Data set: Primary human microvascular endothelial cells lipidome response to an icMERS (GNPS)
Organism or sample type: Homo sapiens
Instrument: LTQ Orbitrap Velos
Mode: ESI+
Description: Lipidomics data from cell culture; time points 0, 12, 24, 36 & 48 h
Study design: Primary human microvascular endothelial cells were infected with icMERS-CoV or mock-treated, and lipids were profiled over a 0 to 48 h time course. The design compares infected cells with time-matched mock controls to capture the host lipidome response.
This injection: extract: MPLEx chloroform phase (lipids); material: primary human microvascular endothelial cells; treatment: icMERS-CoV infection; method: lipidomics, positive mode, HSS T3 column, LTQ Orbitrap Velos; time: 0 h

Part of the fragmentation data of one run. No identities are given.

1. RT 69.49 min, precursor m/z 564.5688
+++ (>40%) at m/z 298.3058.
++ (10-40%) at m/z 326.3332.
+ (<10%) at m/z 270.2921	280.3398	282.2994	298.9861	308.3604	354.3825.

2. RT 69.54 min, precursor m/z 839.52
+++ (>40%) at m/z 445.5132	446.4915	447.5362	463.4923	464.5217	792.6581	821.8286	822.5826.
++ (10-40%) at m/z 342.0558	654.6962	762.5541.
+ (<10%) at m/z 339.9249	341.0018	375.3410	552.6751	698.4373	781.9082	804.0433.

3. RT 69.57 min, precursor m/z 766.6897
+++ (>40%) at m/z 467.4307	495.4615	521.4788.
++ (10-40%) at m/z 493.4745	549.5145	577.5230	749.7446.
+ (<10%) at m/z 481.4626	496.1233	507.4782	509.4845	522.1909	523.4768	535.5034	625.5884	748.9663.

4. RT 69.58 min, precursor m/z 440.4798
+++ (>40%) at m/z 244.2547.
++ (10-40%) at m/z 254.3127	423.4034.

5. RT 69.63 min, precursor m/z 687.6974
+++ (>40%) at m/z 95.0850	109.1008	123.1165	137.1322.
++ (10-40%) at m/z 97.1007	107.0851	111.1165	113.0593	121.1007	123.0802	135.1167	137.0960	149.1319	151.1478	165.1268	165.1633	179.1792	183.1378.

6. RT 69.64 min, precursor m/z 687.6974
+++ (>40%) at m/z 669.6962.
++ (10-40%) at m/z 477.4243	519.4641	561.5524	603.5981.
+ (<10%) at m/z 379.3201	393.3647	421.4566	435.4156	449.3989	463.4634	491.4539	505.5642	533.6066	547.5229	575.5501	589.6047	651.6613.

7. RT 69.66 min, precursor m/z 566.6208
+++ (>40%) at m/z 548.7126	549.6873.
++ (10-40%) at m/z 282.3362	299.3611	356.4391.

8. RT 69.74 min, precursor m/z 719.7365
+++ (>40%) at m/z 701.8151	702.8135.
++ (10-40%) at m/z 184.0635	578.6002	683.7980	684.7902.
+ (<10%) at m/z 436.5188	627.7631	643.8353	645.7825	659.7797	662.8068	663.7623	665.7758	666.7704	674.0054	687.8577	700.7222.

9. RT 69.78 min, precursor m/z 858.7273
+++ (>40%) at m/z 184.0507.
++ (10-40%) at m/z 840.9935.
+ (<10%) at m/z 620.6246	673.8055	717.7088	799.0223	822.9177	824.0039	840.0809	841.8675.

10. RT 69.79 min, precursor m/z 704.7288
+++ (>40%) at m/z 686.7536	687.7753.
++ (10-40%) at m/z 668.7863.
+ (<10%) at m/z 184.1326	191.2215	392.4373	588.8324	630.7964	644.7086	646.7742	648.7777	651.6569	658.8301	662.8170	669.8329	672.9131	674.8876	676.9265.

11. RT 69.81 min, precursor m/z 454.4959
+++ (>40%) at m/z 282.3147	300.3251.
++ (10-40%) at m/z 216.2316	284.3303	454.4971.
+ (<10%) at m/z 226.2525	268.2991	283.3221	410.4711.

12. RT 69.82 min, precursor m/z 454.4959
+++ (>40%) at m/z 282.3223	284.3345	300.3093	454.4951.
++ (10-40%) at m/z 216.2263	283.2981.
+ (<10%) at m/z 341.3268	399.0948	410.4909.

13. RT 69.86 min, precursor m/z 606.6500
+++ (>40%) at m/z 284.3428	340.3815.
++ (10-40%) at m/z 356.4290	588.6998.
+ (<10%) at m/z 266.2997	294.3332	338.4162	341.0232	350.3958	589.7064.

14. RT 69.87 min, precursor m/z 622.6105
+++ (>40%) at m/z 282.3374.
++ (10-40%) at m/z 267.2900	323.3233	370.3210	591.5695	604.6616	605.6304.
+ (<10%) at m/z 298.3191	300.3230	356.3902	592.6652.

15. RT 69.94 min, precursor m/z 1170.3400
+++ (>40%) at m/z 1110.1837	1152.1156	1153.1711.
++ (10-40%) at m/z 461.5241	556.5134	557.4702	568.5668	587.4706	588.5011	596.5607	604.6968	1058.9448	1066.1897	1096.2814	1111.0308	1134.1853	1142.2969	1164.1208.

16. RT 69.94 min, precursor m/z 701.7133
+++ (>40%) at m/z 95.0850	97.1006	109.1008	113.0593	123.1165	137.1322	151.1477	155.1064	701.7234.
++ (10-40%) at m/z 111.1164	121.1008	123.0802	125.1319	127.0751	137.0958	151.1115	165.1634	179.1427.

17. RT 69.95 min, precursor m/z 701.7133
+++ (>40%) at m/z 683.7522.
++ (10-40%) at m/z 665.7667.
+ (<10%) at m/z 267.2383	281.2208	309.2550	323.3174	337.3541	351.4324	365.3333	379.2957	393.3926	407.3860	435.3431	477.5164	491.4805	519.6086	533.5244	643.6940.

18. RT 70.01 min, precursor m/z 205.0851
+++ (>40%) at m/z 135.1163	144.0497	152.0768	152.8913	171.1165	205.0868.

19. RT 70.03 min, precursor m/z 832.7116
+++ (>40%) at m/z 184.0771.
+ (<10%) at m/z 533.5559	535.3597	547.5874	561.5525	594.5643	706.6293	797.8698	814.1152	814.9470	815.8615.

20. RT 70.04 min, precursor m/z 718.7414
+++ (>40%) at m/z 701.7760.
++ (10-40%) at m/z 700.7994.
+ (<10%) at m/z 184.1345	450.4357	532.6929	577.5483	658.7593	662.7554	665.7487	672.8384	682.7838	683.8034	686.8259	688.7923	702.7645.

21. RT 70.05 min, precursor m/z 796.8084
+++ (>40%) at m/z 740.6921.
++ (10-40%) at m/z 655.6249	739.7184	778.8617.
+ (<10%) at m/z 184.0759	495.4724	543.6152	607.7114	684.7036	695.8183	713.8870	739.0225	741.6691	747.8713	761.9032	763.6171	777.8544	779.8467.

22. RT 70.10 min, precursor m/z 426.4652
+++ (>40%) at m/z 356.4276.
++ (10-40%) at m/z 272.3125	328.3768	370.3713.
+ (<10%) at m/z 118.1155	282.3146	300.3323	301.3214	302.3631	338.3857	339.3555	352.4303.

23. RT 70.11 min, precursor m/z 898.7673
+++ (>40%) at m/z 551.5399	881.8367.
++ (10-40%) at m/z 465.3950	467.3956	599.5847	600.5551	601.5557	711.5830	722.6881	881.0306.
+ (<10%) at m/z 437.3958	439.3889	483.4079	523.5270	579.4895	721.6440	863.8733	864.8086.

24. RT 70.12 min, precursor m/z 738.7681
+++ (>40%) at m/z 703.6738	720.7757	721.7241.
++ (10-40%) at m/z 378.3077	439.5095	521.5153	631.6776	650.7780	654.7791	655.7374	673.7371	674.8189	675.8846	680.7439	682.7166	685.7858.
+ (<10%) at m/z 183.1578	193.2215.

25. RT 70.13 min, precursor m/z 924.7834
+++ (>40%) at m/z 467.4060	509.4017	577.5498	593.5320	737.7062	748.6899.
++ (10-40%) at m/z 439.3817	491.3986	493.3934	537.4226	575.5341	605.5864	653.5885	747.6750	765.7350	766.6920	782.6567	890.8412.

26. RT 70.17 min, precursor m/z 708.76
+++ (>40%) at m/z 673.7635	690.6922	691.7463.
++ (10-40%) at m/z 647.6921	653.6186	655.8448	662.8035	663.6442.
+ (<10%) at m/z 184.0369	382.4537	482.5043	623.7687	645.6027	652.9442	671.8560	672.8568	674.6863	676.7834.

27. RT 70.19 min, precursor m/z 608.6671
+++ (>40%) at m/z 591.6858.
++ (10-40%) at m/z 370.3835	590.9088.
+ (<10%) at m/z 125.1669	167.1884	195.2450	300.3308	357.4326	547.7018	576.7234	589.8443.

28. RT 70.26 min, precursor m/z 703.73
+++ (>40%) at m/z 685.7295.
++ (10-40%) at m/z 667.7281.
+ (<10%) at m/z 181.1767	184.0479	191.1920	449.4804	587.7516	619.7164	627.8210	629.8154	633.7303	643.7123	645.7673	647.6404	657.7289	661.8196	671.7995	686.7072.

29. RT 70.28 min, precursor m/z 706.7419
+++ (>40%) at m/z 671.7350.
++ (10-40%) at m/z 653.7841	688.8605	689.7742.
+ (<10%) at m/z 167.1458	184.0297	191.1810	382.4709	549.6606	613.7631	622.7561	632.7358	672.4987	674.7664.

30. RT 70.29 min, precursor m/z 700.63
+++ (>40%) at m/z 95.0850	97.1009	109.1007	111.1158	123.1166	135.1162	163.1470	682.6923.
++ (10-40%) at m/z 151.1465	205.1946	219.1732	272.9680	309.8348	428.0502	442.3682	463.1315	670.0929.

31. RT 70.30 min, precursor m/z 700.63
+++ (>40%) at m/z 683.6304.
++ (10-40%) at m/z 682.9859.
+ (<10%) at m/z 572.5663	665.7504	670.8564	681.9185.

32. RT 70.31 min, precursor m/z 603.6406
+++ (>40%) at m/z 585.6625.
++ (10-40%) at m/z 165.1543	265.2181	339.3959	393.3907	407.4712	421.4424	435.4311	449.4600	463.5260	477.5178	491.5485	505.5513	519.5655	533.5776	547.6358.
+ (<10%) at m/z 323.3623	365.3712.

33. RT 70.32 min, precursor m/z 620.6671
+++ (>40%) at m/z 602.7554	603.7571.
++ (10-40%) at m/z 341.2277.

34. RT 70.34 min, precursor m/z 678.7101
+++ (>40%) at m/z 323.3299	678.7096.
++ (10-40%) at m/z 660.6990.
+ (<10%) at m/z 95.0849	97.1006	109.1008	123.1163	155.1174	184.0729	321.3142	338.3767	340.3587	352.3921	354.3711	356.3876	366.3719	510.5617	620.6675.

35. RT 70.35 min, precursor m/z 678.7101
+++ (>40%) at m/z 323.3649	660.8498	661.7571.
++ (10-40%) at m/z 356.4104	620.6906	643.7537.
+ (<10%) at m/z 321.3836	338.4077	340.3515	510.5911	565.6677	594.6453	618.6987	625.8198	632.8163	643.0425	646.7623.

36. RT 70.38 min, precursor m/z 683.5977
+++ (>40%) at m/z 413.3531.
++ (10-40%) at m/z 552.6744.
+ (<10%) at m/z 143.0075	161.0209	412.6906	431.3444	665.7643.

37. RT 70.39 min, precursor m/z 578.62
+++ (>40%) at m/z 560.6461	561.6254.

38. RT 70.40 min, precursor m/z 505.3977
+++ (>40%) at m/z 487.5612.
++ (10-40%) at m/z 488.4563.
+ (<10%) at m/z 109.1395	111.1076	127.1561	153.1108	165.1834	187.1485	253.2213	283.2527	375.3950	405.4503	417.4974	427.3304	445.4796	447.3860	461.7161	486.6814.

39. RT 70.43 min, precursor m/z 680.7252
+++ (>40%) at m/z 201.1145	663.7954.
++ (10-40%) at m/z 173.1197	324.3625	356.4371	624.8373	645.7882	662.0103	662.8341.
+ (<10%) at m/z 145.1754	158.1626	219.1890	243.2595	357.4389	605.7507	617.7396	619.8000	627.8038.

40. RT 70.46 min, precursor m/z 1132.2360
+++ (>40%) at m/z 552.7812	580.7952.
++ (10-40%) at m/z 553.5961	581.5594.
+ (<10%) at m/z 296.8790	534.8638	562.7236	566.7425.

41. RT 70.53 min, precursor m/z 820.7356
+++ (>40%) at m/z 521.5350	549.5540.
++ (10-40%) at m/z 547.5984	575.5846	803.7942.
+ (<10%) at m/z 522.2357	523.5234	535.5643	563.6473	577.5993	603.6140	785.8032.

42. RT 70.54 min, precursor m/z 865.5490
+++ (>40%) at m/z 473.5218	491.5199.
++ (10-40%) at m/z 339.9720	847.9655.
+ (<10%) at m/z 291.3096	319.3555	347.3534	417.5118	490.2372	492.1700	508.7185	552.7252	580.8690	807.9339	809.8086	845.8132	847.0004	848.6093.

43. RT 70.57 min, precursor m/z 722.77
+++ (>40%) at m/z 687.7796	705.8304.
++ (10-40%) at m/z 647.5975	669.7975	705.0883.
+ (<10%) at m/z 179.2316	207.2200	326.3228	481.5211	625.7037	643.7601	648.7231	659.8662	661.7529	664.7690	667.5896	704.2789	706.8729.

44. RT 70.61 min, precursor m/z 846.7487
+++ (>40%) at m/z 547.5292	575.5444.
++ (10-40%) at m/z 829.7780.
+ (<10%) at m/z 521.4877	548.2310	549.6208	573.6696	576.2828	577.5012	601.5582	603.5972	811.8186.

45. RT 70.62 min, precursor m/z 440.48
+++ (>40%) at m/z 300.3495	356.4110.
+ (<10%) at m/z 286.3579	300.9741	370.4419	384.4496	394.4828.

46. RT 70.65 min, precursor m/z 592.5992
+++ (>40%) at m/z 270.3290	298.3669	326.4053	354.4069.
++ (10-40%) at m/z 382.4541.
+ (<10%) at m/z 299.0566	308.3829	309.3630	338.4098	355.0788	574.6573.

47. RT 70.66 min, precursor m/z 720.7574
+++ (>40%) at m/z 184.0729.
++ (10-40%) at m/z 185.0770.
+ (<10%) at m/z 109.1008	111.1156	136.1725	175.1116	189.1258	217.1214	223.8768	304.3296	331.2253	338.3272	338.3764	394.4196	457.1770	465.4807	679.5574	680.0590.

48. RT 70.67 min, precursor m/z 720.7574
+++ (>40%) at m/z 704.8220.
++ (10-40%) at m/z 686.8583	704.0745.
+ (<10%) at m/z 184.1105	283.3034	297.2449	311.2918	325.3300	368.4132	381.4656	395.3641	396.4265	438.4694	564.6807	578.7282	668.8513	703.2271	705.5450.

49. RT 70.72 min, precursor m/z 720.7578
+++ (>40%) at m/z 703.5841.
++ (10-40%) at m/z 685.7394	720.7607.
+ (<10%) at m/z 184.0329	283.2855	297.2762	339.3087	353.3403	367.3319	381.3586	395.3720	409.2133	423.3120	465.4608	493.4799	507.3725	577.5337	702.2103.

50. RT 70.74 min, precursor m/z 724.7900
+++ (>40%) at m/z 706.8648.
++ (10-40%) at m/z 689.8177	724.7980.
+ (<10%) at m/z 227.1994	361.3196	364.3034	649.7794	669.6290	671.8006	675.7924	688.2535	688.9371	705.9089	707.7952.

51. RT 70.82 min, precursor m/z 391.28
+++ (>40%) at m/z 148.9957	279.1548.
++ (10-40%) at m/z 71.1046	113.1126	167.0414	261.1547.
+ (<10%) at m/z 279.7998	349.3720	373.3412.

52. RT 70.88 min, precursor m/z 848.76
+++ (>40%) at m/z 549.5134	575.5380	576.5651	577.5388	831.8014.
++ (10-40%) at m/z 548.5207	550.5394	551.5379	574.5696	578.5433	579.5391	602.5934	603.5359	813.8217	831.0027.
+ (<10%) at m/z 547.5273	573.4498	605.5415.

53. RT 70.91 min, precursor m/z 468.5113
+++ (>40%) at m/z 338.4117	339.3977	356.3781.
++ (10-40%) at m/z 412.4507.
+ (<10%) at m/z 254.3137	300.3724	357.1673	394.4469	424.5185.

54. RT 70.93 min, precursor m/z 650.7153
+++ (>40%) at m/z 633.7088.
++ (10-40%) at m/z 632.8496.
+ (<10%) at m/z 139.1088	153.1890	155.1898	167.1745	169.1534	181.2070	195.2452	197.1996	295.2890	300.3701	323.3603	368.3793	370.3965	398.4402	620.8430	631.5093.

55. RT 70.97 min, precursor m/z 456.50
+++ (>40%) at m/z 301.3285	302.3318.
++ (10-40%) at m/z 300.3253.
+ (<10%) at m/z 138.8873	224.1655	311.3510	311.6628	312.3517	333.8508	339.3806	340.3838	360.0081	367.4091	368.4185	410.4612	456.4969.

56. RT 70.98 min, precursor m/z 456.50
+++ (>40%) at m/z 302.3459.

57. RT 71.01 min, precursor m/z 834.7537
+++ (>40%) at m/z 535.4838	549.4739	563.5003.
++ (10-40%) at m/z 561.5035	575.5179	577.5292	589.5350	817.7936.
+ (<10%) at m/z 184.0655	507.4688	521.5115	536.1057	537.4788	547.4650	591.6312	603.5474	799.7396	817.0309.

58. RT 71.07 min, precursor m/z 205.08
+++ (>40%) at m/z 115.0428	130.8328	175.7913.

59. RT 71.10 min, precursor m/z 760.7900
+++ (>40%) at m/z 184.0036	742.8452	743.7834.
++ (10-40%) at m/z 725.7392.
+ (<10%) at m/z 436.4342	492.5353	617.5770	619.5841	700.7791	702.8565	704.8394	707.8442	714.8548	724.8046	728.8044	730.9038	732.8635	741.8563.

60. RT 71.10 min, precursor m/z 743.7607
+++ (>40%) at m/z 95.0850	109.1007	113.0592	123.1165	137.1322.
++ (10-40%) at m/z 97.1007	107.0852	111.0800	111.1165	121.1008	123.0802	135.1165	137.0958	151.1114	151.1477	155.1063	165.1632	179.1429.
